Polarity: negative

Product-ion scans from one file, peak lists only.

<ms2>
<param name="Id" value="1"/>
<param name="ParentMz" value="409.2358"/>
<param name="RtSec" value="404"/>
<mz>409.236</mz>
<rel_int>1.000</rel_int>
</ms2>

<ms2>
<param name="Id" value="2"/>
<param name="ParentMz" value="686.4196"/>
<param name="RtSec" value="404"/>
<mz>224.177 242.187 355.235 525.402 650.450</mz>
<rel_int>0.217 0.253 0.587 0.297 1.000</rel_int>
</ms2>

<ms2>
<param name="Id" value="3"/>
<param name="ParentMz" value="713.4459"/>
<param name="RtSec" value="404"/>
<mz>713.446</mz>
<rel_int>1.000</rel_int>
</ms2>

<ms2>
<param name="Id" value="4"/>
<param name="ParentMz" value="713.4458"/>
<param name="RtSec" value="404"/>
<mz>202.079 255.233 279.233 355.235 650.450 713.446</mz>
<rel_int>0.052 0.048 0.138 0.044 0.121 1.000</rel_int>
</ms2>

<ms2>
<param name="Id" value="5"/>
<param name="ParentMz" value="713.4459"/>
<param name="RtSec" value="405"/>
<mz>202.079 279.233 650.451 713.446</mz>
<rel_int>0.070 0.166 0.108 1.000</rel_int>
</ms2>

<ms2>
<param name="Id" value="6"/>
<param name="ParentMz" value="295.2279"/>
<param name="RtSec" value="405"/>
<mz>295.228</mz>
<rel_int>1.000</rel_int>
</ms2>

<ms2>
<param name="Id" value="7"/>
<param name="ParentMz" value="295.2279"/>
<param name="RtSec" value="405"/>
<mz>202.079 295.228</mz>
<rel_int>0.070 1.000</rel_int>
</ms2>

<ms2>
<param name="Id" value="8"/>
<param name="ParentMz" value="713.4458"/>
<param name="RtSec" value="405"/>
<mz>202.079 355.235 650.450 713.446</mz>
<rel_int>0.041 0.042 0.104 1.000</rel_int>
</ms2>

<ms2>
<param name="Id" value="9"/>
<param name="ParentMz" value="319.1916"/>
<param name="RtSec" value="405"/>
<mz>319.192</mz>
<rel_int>1.000</rel_int>
</ms2>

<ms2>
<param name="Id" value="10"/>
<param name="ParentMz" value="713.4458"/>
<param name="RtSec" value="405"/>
<mz>202.079 650.450 713.446</mz>
<rel_int>0.079 0.135 1.000</rel_int>
</ms2>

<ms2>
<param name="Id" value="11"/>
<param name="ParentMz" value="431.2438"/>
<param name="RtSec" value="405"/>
<mz>427.249 431.244</mz>
<rel_int>0.461 1.000</rel_int>
</ms2>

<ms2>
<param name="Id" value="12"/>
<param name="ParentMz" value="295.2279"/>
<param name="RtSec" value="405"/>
<mz>202.079 295.228</mz>
<rel_int>0.036 1.000</rel_int>
</ms2>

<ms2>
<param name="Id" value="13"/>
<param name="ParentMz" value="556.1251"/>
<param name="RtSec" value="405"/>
<mz>61.988 202.079 254.059 493.130</mz>
<rel_int>0.150 0.078 1.000 0.089</rel_int>
</ms2>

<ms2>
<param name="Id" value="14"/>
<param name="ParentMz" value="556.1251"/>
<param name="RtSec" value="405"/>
<mz>61.988 202.079 254.058</mz>
<rel_int>0.185 0.143 1.000</rel_int>
</ms2>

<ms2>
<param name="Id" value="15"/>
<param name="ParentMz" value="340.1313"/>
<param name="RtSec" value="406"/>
<mz>340.131</mz>
<rel_int>1.000</rel_int>
</ms2>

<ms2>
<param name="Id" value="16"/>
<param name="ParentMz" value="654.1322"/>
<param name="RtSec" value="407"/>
<mz>654.132</mz>
<rel_int>1.000</rel_int>
</ms2>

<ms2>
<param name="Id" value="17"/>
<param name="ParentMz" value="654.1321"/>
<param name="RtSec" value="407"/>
<mz>654.132</mz>
<rel_int>1.000</rel_int>
</ms2>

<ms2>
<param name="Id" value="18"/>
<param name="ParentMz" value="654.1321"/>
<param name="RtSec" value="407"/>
<mz>202.079 654.134</mz>
<rel_int>1.000 0.978</rel_int>
</ms2>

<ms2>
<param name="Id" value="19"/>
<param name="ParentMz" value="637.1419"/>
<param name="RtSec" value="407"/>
<mz>202.079 637.142</mz>
<rel_int>0.295 1.000</rel_int>
</ms2>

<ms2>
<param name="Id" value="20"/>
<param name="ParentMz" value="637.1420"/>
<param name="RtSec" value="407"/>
<mz>202.079 637.143</mz>
<rel_int>0.250 1.000</rel_int>
</ms2>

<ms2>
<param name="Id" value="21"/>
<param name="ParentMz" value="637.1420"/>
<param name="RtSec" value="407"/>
<mz>112.986 637.144</mz>
<rel_int>1.000 0.386</rel_int>
</ms2>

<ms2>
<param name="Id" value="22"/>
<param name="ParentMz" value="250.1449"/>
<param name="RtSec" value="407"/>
<mz>250.145</mz>
<rel_int>1.000</rel_int>
</ms2>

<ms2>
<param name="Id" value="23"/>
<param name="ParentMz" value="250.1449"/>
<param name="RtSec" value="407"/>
<mz>202.079 250.145</mz>
<rel_int>0.045 1.000</rel_int>
</ms2>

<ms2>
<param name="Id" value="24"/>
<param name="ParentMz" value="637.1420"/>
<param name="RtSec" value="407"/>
<mz>637.142</mz>
<rel_int>1.000</rel_int>
</ms2>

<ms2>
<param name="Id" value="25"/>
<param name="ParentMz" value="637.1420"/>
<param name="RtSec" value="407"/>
<mz>202.079 637.142</mz>
<rel_int>0.247 1.000</rel_int>
</ms2>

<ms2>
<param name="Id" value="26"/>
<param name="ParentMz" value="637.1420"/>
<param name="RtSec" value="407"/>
<mz>637.028 637.144</mz>
<rel_int>0.282 1.000</rel_int>
</ms2>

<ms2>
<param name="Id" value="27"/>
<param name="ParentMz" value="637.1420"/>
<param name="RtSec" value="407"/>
<mz>112.986 202.079 637.143</mz>
<rel_int>0.399 0.490 1.000</rel_int>
</ms2>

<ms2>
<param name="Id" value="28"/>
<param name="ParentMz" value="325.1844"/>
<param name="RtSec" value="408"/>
<mz>325.184</mz>
<rel_int>1.000</rel_int>
</ms2>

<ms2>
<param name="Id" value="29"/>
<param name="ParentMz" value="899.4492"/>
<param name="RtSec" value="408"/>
<mz>899.449</mz>
<rel_int>1.000</rel_int>
</ms2>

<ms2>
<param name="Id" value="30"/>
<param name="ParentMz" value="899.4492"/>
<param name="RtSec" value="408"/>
<mz>99.940 176.036 407.125 409.141 539.219 565.199 583.209 585.225 761.310 762.312 830.380 899.451</mz>
<rel_int>0.052 0.038 0.091 0.041 0.080 0.107 0.139 0.043 0.679 0.078 0.181 1.000</rel_int>
</ms2>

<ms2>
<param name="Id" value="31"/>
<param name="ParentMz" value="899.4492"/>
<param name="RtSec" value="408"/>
<mz>99.940 176.035 202.079 407.125 409.141 539.220 565.198 583.209 585.225 761.309 762.312 830.379 899.450</mz>
<rel_int>0.051 0.030 0.041 0.082 0.039 0.080 0.107 0.144 0.045 0.628 0.067 0.183 1.000</rel_int>
</ms2>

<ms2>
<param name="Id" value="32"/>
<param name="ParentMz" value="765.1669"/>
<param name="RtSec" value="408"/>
<mz>579.118 599.124</mz>
<rel_int>1.000 0.928</rel_int>
</ms2>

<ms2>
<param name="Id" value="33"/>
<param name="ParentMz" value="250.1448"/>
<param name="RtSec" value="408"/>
<mz>202.079 250.145</mz>
<rel_int>0.044 1.000</rel_int>
</ms2>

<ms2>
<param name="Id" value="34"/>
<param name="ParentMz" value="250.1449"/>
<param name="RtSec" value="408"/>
<mz>202.079 250.145</mz>
<rel_int>0.048 1.000</rel_int>
</ms2>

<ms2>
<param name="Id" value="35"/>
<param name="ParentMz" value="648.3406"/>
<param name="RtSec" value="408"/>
<mz>202.079 344.197 387.204 533.264 602.335</mz>
<rel_int>0.216 0.136 0.204 1.000 0.736</rel_int>
</ms2>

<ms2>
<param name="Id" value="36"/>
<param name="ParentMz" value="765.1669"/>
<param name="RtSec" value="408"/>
<mz>202.079 579.117 599.124 765.167</mz>
<rel_int>0.160 0.229 0.267 1.000</rel_int>
</ms2>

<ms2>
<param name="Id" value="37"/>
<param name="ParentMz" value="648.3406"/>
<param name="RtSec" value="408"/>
<mz>202.079 533.264</mz>
<rel_int>0.172 1.000</rel_int>
</ms2>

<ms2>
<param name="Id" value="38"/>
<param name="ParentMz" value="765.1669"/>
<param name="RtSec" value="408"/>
<mz>602.335 603.338 604.341 648.341 649.344 650.347 665.331 765.167</mz>
<rel_int>1.000 0.364 0.079 0.994 0.407 0.091 0.463 0.604</rel_int>
</ms2>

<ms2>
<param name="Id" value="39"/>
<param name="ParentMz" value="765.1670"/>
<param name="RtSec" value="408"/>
<mz>579.118 599.124</mz>
<rel_int>0.995 1.000</rel_int>
</ms2>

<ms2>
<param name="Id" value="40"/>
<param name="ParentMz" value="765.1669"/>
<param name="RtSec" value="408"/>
<mz>579.117 599.123 765.166</mz>
<rel_int>0.225 0.290 1.000</rel_int>
</ms2>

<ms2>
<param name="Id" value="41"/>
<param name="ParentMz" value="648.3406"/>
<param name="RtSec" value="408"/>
<mz>202.079 387.203 533.264</mz>
<rel_int>0.247 0.141 1.000</rel_int>
</ms2>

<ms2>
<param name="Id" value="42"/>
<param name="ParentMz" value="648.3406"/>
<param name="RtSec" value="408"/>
<mz>533.264</mz>
<rel_int>1.000</rel_int>
</ms2>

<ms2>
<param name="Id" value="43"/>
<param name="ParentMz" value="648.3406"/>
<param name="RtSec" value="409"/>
<mz>533.264 602.335</mz>
<rel_int>1.000 0.801</rel_int>
</ms2>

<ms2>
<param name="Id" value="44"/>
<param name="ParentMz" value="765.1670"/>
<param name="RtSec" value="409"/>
<mz>579.117 599.124 765.166</mz>
<rel_int>0.202 0.233 1.000</rel_int>
</ms2>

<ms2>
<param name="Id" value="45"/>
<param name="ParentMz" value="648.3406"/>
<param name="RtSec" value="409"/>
<mz>202.079 533.264 602.335</mz>
<rel_int>0.319 1.000 0.716</rel_int>
</ms2>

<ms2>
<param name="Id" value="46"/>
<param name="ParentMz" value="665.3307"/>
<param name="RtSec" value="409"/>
<mz>602.335 603.338 604.342 648.341 649.344 650.347 665.331</mz>
<rel_int>1.000 0.389 0.107 0.951 0.384 0.079 0.520</rel_int>
</ms2>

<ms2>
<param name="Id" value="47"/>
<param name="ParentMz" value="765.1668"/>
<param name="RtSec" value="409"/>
<mz>579.117 599.123 765.166</mz>
<rel_int>0.192 0.248 1.000</rel_int>
</ms2>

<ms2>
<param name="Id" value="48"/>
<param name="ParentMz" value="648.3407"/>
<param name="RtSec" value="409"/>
<mz>602.335 603.338 604.341 648.341</mz>
<rel_int>0.926 0.361 0.077 1.000</rel_int>
</ms2>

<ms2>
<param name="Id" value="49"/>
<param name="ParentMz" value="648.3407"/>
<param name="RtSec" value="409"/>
<mz>202.079 344.197 387.204 533.264 534.267 602.335</mz>
<rel_int>0.142 0.141 0.203 1.000 0.078 0.742</rel_int>
</ms2>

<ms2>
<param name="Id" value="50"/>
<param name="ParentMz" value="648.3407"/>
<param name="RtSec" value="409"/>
<mz>202.079 533.264 602.335</mz>
<rel_int>0.354 1.000 0.823</rel_int>
</ms2>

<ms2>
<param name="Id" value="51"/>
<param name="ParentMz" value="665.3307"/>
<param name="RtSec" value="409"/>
<mz>202.079 596.217</mz>
<rel_int>0.664 1.000</rel_int>
</ms2>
